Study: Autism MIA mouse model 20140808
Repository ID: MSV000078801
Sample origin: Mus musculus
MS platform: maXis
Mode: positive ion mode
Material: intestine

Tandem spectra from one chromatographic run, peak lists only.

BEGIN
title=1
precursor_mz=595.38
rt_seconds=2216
131.07   0.362
147.11   0.345
167.98   1.000
227.19   0.328
330.80   0.354
331.19   0.466
341.09   0.388
382.30   0.362
456.35   0.310
495.27   0.328
519.31   0.354
531.48   0.336
551.88   0.388
576.49   0.517
576.57   0.509
593.43   0.681
595.29   0.319
595.37   0.811
END

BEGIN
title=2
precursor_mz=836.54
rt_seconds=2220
87.40   0.309
90.03   0.335
184.07   1.000
186.12   0.289
419.34   0.315
551.30   0.309
558.83   0.302
650.60   0.416
652.51   0.342
702.89   0.302
703.83   0.342
754.17   0.423
768.71   0.369
771.49   0.456
789.11   0.295
833.66   0.450
834.52   0.335
834.63   0.470
END

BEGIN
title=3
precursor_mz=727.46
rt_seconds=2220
101.07   0.102
111.12   0.104
135.00   0.100
184.07   0.104
185.12   0.138
268.50   0.116
278.27   0.104
324.89   0.104
371.24   0.106
384.75   0.106
397.93   0.128
439.15   0.104
483.24   0.100
613.38   0.114
692.17   0.102
724.74   0.104
727.46   1.000
727.55   0.226
END

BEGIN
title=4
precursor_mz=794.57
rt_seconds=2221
88.10   0.456
184.08   1.000
250.17   0.573
325.55   0.505
341.56   0.622
629.56   0.485
653.53   0.476
654.56   0.485
655.57   1.000
656.55   0.835
657.57   0.602
658.34   0.708
727.49   0.680
790.62   0.718
792.02   0.573
792.56   0.563
794.55   0.864
794.58   0.592
END

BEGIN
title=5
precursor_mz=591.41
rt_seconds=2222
179.65   0.206
252.29   0.206
281.28   0.256
310.17   0.206
419.30   0.266
421.83   0.251
429.79   0.211
449.32   0.211
458.34   0.236
506.37   0.211
517.24   0.256
548.27   0.236
588.41   0.286
589.28   0.211
589.57   0.226
589.81   0.226
589.85   0.211
591.41   1.000
END

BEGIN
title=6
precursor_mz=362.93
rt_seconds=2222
77.28   0.527
119.44   0.312
136.03   0.366
158.96   0.669
164.00   0.384
164.02   0.393
226.95   1.000
286.18   0.259
298.31   0.286
300.89   0.277
319.21   0.384
321.14   0.393
338.32   0.384
348.27   0.447
360.36   0.679
361.21   0.223
361.24   0.768
363.21   0.322
END

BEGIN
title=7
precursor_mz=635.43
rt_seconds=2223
107.02   0.663
115.59   0.418
143.10   0.623
158.96   0.490
337.10   0.459
341.33   0.561
430.93   0.490
461.34   0.490
463.36   0.490
485.31   0.521
552.82   0.531
590.87   0.500
603.37   0.500
632.41   0.459
633.14   0.643
633.36   0.469
635.43   1.000
635.60   0.521
END

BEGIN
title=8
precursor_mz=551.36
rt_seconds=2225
135.00   0.368
139.07   0.376
165.90   0.480
263.14   0.352
281.06   0.368
281.98   0.440
323.87   0.352
460.80   0.368
479.82   0.360
482.35   0.432
495.86   0.432
519.41   0.376
527.01   0.456
538.50   0.400
547.83   0.424
548.31   0.392
551.36   1.000
551.62   0.352
END

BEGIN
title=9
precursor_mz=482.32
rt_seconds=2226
123.08   0.374
307.28   0.384
310.31   0.394
311.30   0.394
341.04   0.424
341.31   0.677
342.31   1.000
368.17   0.495
421.27   0.455
439.82   0.475
453.79   0.444
477.22   0.384
479.37   0.475
480.39   0.384
480.54   0.606
482.22   0.434
482.30   0.495
482.55   0.404
END

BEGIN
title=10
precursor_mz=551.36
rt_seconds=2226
119.09   0.410
164.28   0.333
199.10   0.285
209.05   0.271
256.90   0.375
287.15   0.278
298.35   0.431
331.21   0.299
376.25   0.306
413.27   0.389
414.25   0.285
415.30   0.306
481.26   0.312
527.97   0.340
548.36   0.354
549.32   0.396
551.36   1.000
551.41   0.333
END

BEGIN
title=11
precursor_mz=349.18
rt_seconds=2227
86.17   0.045
147.12   0.331
164.95   0.248
203.19   0.398
233.32   0.195
290.32   0.113
300.88   0.338
302.88   0.256
305.50   0.428
315.75   0.218
329.29   0.256
349.19   1.000
349.26   0.286
END

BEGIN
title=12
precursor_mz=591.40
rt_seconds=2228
96.09   0.441
111.04   0.362
206.04   0.354
263.23   0.378
264.28   0.339
283.29   0.441
313.27   0.315
361.06   0.331
420.81   0.315
492.79   0.331
507.40   0.362
526.80   0.378
556.36   0.331
581.22   0.346
583.32   0.315
589.12   0.496
589.38   0.465
591.41   1.000
END
